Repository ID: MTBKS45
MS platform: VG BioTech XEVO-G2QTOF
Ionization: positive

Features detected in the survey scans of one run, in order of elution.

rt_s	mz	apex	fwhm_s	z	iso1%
394	182.984	4.2e2	1	-	-
395	184.986	5.8e2	1	-	-
395	128.948	3.6e2	2	-	-
395	141.962	3.3e2	2	-	-
395	112.518	2.9e2	1	-	-
396	199.989	4.0e2	4	-	-
396	182.981	4.0e2	1	-	-
396	169.977	4.2e2	3	-	-
396	110.522	3.3e2	2	-	-
396	182.986	5.7e2	2	1	17
396	159.968	2.7e2	0	-	-
397	171.151	2.8e2	3	-	-
397	141.958	4.2e2	4	-	-
397	184.985	3.2e2	2	-	-
398	130.963	3.8e2	1	-	-
398	156.966	3.0e2	2	-	-
399	111.520	3.6e2	1	-	-
399	130.008	3.2e2	1	-	-
399	182.986	6.5e2	1	-	-
399	199.989	4.6e2	1	-	-
399	113.964	3.5e2	2	-	-
399	128.951	4.2e2	4	-	-
399	154.988	2.8e2	1	-	-
400	186.981	3.3e2	1	-	-
400	159.965	3.4e2	1	-	-
401	141.959	4.7e2	4	-	-
401	159.963	3.5e2	3	-	-
401	169.975	2.9e2	1	-	-
402	130.008	2.8e2	1	-	-
402	169.979	4.5e2	4	-	-
402	154.990	4.1e2	1	-	-
402	184.984	4.0e2	2	-	-
402	184.987	4.1e2	2	-	-
403	171.989	2.9e2	1	-	-
403	110.522	3.6e2	1	-	-
403	113.964	3.1e2	1	-	-
403	186.983	2.8e2	1	-	-
403	184.987	5.4e2	1	-	-
403	199.990	3.7e2	1	-	-
404	139.988	3.2e2	0	-	-
404	111.521	3.1e2	3	-	-
405	159.962	2.8e2	1	-	-
406	184.984	3.8e2	2	-	-
406	182.986	5.7e2	7	-	-
406	199.991	4.4e2	2	-	-
406	171.150	3.0e2	1	-	-
407	159.965	3.0e2	1	-	-
407	111.524	2.8e2	1	-	-
407	171.994	3.5e2	6	-	-
407	113.965	3.0e2	1	-	-
408	110.522	3.1e2	1	-	-
408	137.987	3.3e2	3	-	-
409	139.988	3.3e2	2	-	-
409	137.989	2.6e2	2	-	-
409	154.993	3.1e2	1	-	-
410	171.996	3.4e2	1	-	-
410	111.523	3.3e2	1	-	-
410	156.967	3.1e2	4	-	-
410	199.988	4.5e2	9	-	-
410	154.989	4.8e2	1	1	14
411	184.985	5.3e2	2	-	-
411	141.957	4.9e2	1	-	-
411	182.983	5.2e2	3	-	-
411	317.052	3.0e2	1	-	-
412	137.987	3.0e2	1	-	-
412	158.003	3.8e2	4	-	-
413	335.065	4.0e2	1	-	-
413	482.231	2.7e2	0	1	39
414	113.965	3.4e2	1	-	-
414	158.004	4.0e2	1	-	-
414	335.059	3.1e2	2	-	-
414	154.989	4.0e2	2	-	-
414	317.050	3.0e2	2	-	-
414	111.520	3.5e2	1	-	-
414	159.964	3.0e2	2	-	-
414	184.989	3.5e2	1	-	-
414	182.984	5.5e2	2	-	-
414	169.977	3.7e2	1	-	-
415	128.955	3.4e2	1	-	-
415	158.001	3.4e2	1	-	-
416	111.519	2.7e2	1	-	-
416	113.017	3.1e2	1	-	-
417	184.987	4.7e2	1	-	-
417	111.521	4.6e2	1	-	-
417	199.989	4.1e2	3	-	-
417	110.519	2.9e2	1	-	-
417	137.987	3.7e2	2	-	-
417	158.007	2.8e2	1	-	-
418	186.981	2.9e2	1	-	-
418	158.004	3.2e2	1	-	-
418	182.985	5.9e2	3	-	-
418	169.980	3.9e2	2	-	-
418	154.990	3.3e2	1	-	-
418	113.016	2.6e2	1	-	-
419	156.967	3.4e2	1	-	-
419	159.964	4.1e2	1	-	-
419	111.520	5.0e2	0	-	-
419	184.986	4.7e2	4	-	-
419	184.983	4.6e2	2	-	-
419	139.988	2.7e2	1	-	-
420	169.979	3.6e2	2	-	-
420	158.003	4.0e2	4	-	-
421	199.987	4.0e2	2	-	-
421	128.951	4.3e2	2	-	-
422	199.991	3.0e2	1	-	-
422	130.969	4.8e2	1	-	-
423	110.521	3.0e2	3	-	-
424	184.986	4.7e2	1	-	-
424	139.987	3.2e2	2	-	-
424	171.148	3.2e2	1	-	-
424	154.991	3.7e2	2	-	-
424	171.993	4.4e2	1	-	-
424	176.972	3.0e2	2	-	-
425	169.977	4.0e2	7	-	-
425	159.965	3.1e2	1	-	-
425	184.984	4.1e2	1	-	-
425	111.524	2.6e2	1	-	-
425	182.985	5.4e2	4	-	-
426	159.968	3.5e2	2	-	-
426	110.519	3.2e2	2	-	-
426	111.522	2.9e2	2	-	-
426	141.958	5.2e2	6	-	-
426	154.992	3.7e2	1	-	-
426	199.988	4.7e2	8	-	-
426	184.984	4.1e2	1	-	-
427	128.950	4.8e2	2	-	-
427	113.963	4.0e2	1	-	-
427	156.966	3.5e2	2	-	-
427	111.520	3.4e2	1	-	-
428	139.987	3.5e2	2	-	-
429	110.520	3.3e2	1	-	-
429	234.095	2.9e2	2	-	-
430	184.986	5.3e2	2	-	-
430	158.002	4.1e2	3	-	-
431	171.147	3.1e2	2	-	-
431	288.290	2.7e2	2	-	-
431	154.966	2.6e2	0	-	-
431	169.978	4.4e2	2	-	-
431	199.991	4.0e2	1	-	-
432	154.990	5.2e2	5	-	-
432	184.983	2.6e2	1	-	-
433	158.157	3.4e2	0	-	-
433	199.990	4.0e2	1	-	-
433	159.964	3.3e2	1	-	-
433	158.153	3.8e2	1	-	-
433	139.988	2.9e2	3	-	-
434	184.986	5.3e2	2	-	-
434	186.981	2.9e2	1	-	-
434	111.520	3.6e2	1	-	-
434	182.985	5.8e2	7	-	-
434	137.987	2.8e2	4	-	-
434	156.968	2.7e2	1	-	-
435	171.993	4.1e2	1	-	-
435	288.289	3.0e2	2	-	-
436	182.981	4.1e2	1	-	-
436	158.005	2.9e2	1	-	-
436	158.001	4.5e2	2	-	-
436	110.521	2.9e2	1	-	-
437	111.521	4.4e2	1	-	-
437	288.290	2.9e2	0	-	-
437	171.993	3.5e2	1	-	-
437	199.989	4.3e2	1	-	-
438	184.986	4.7e2	5	-	-
438	128.952	4.0e2	1	-	-
438	110.522	3.5e2	1	-	-
438	141.963	3.6e2	0	-	-
439	158.027	5.6e2	3	-	-
439	139.987	3.1e2	3	-	-
439	113.017	3.8e2	1	-	-
439	113.965	3.2e2	2	-	-
439	288.295	2.8e2	1	-	-
440	159.966	3.1e2	1	-	-
440	171.992	3.1e2	1	-	-
440	182.985	5.3e2	1	-	-
440	141.000	4.9e2	2	-	-
440	169.979	4.1e2	2	-	-
441	199.988	3.9e2	2	-	-
441	113.963	2.9e2	2	-	-
441	156.966	3.4e2	1	-	-
441	279.092	2.8e2	1	-	-
441	158.028	4.3e2	1	-	-
441	137.988	3.3e2	5	-	-
442	184.988	4.6e2	1	-	-
442	111.521	4.7e2	1	-	-
442	199.995	3.9e2	1	-	-
442	154.990	4.8e2	1	-	-
442	112.520	2.8e2	1	-	-
443	159.967	3.6e2	1	-	-
443	158.002	3.4e2	2	-	-
443	169.980	2.9e2	1	-	-
443	128.948	3.0e2	1	-	-
443	199.990	3.9e2	1	-	-
444	171.996	2.7e2	1	-	-
444	110.521	2.8e2	3	-	-
445	128.951	4.5e2	3	-	-
445	113.964	3.5e2	1	-	-
445	137.987	3.2e2	2	-	-
445	156.965	2.9e2	1	-	-
445	171.992	4.0e2	3	-	-
445	184.983	3.6e2	1	-	-
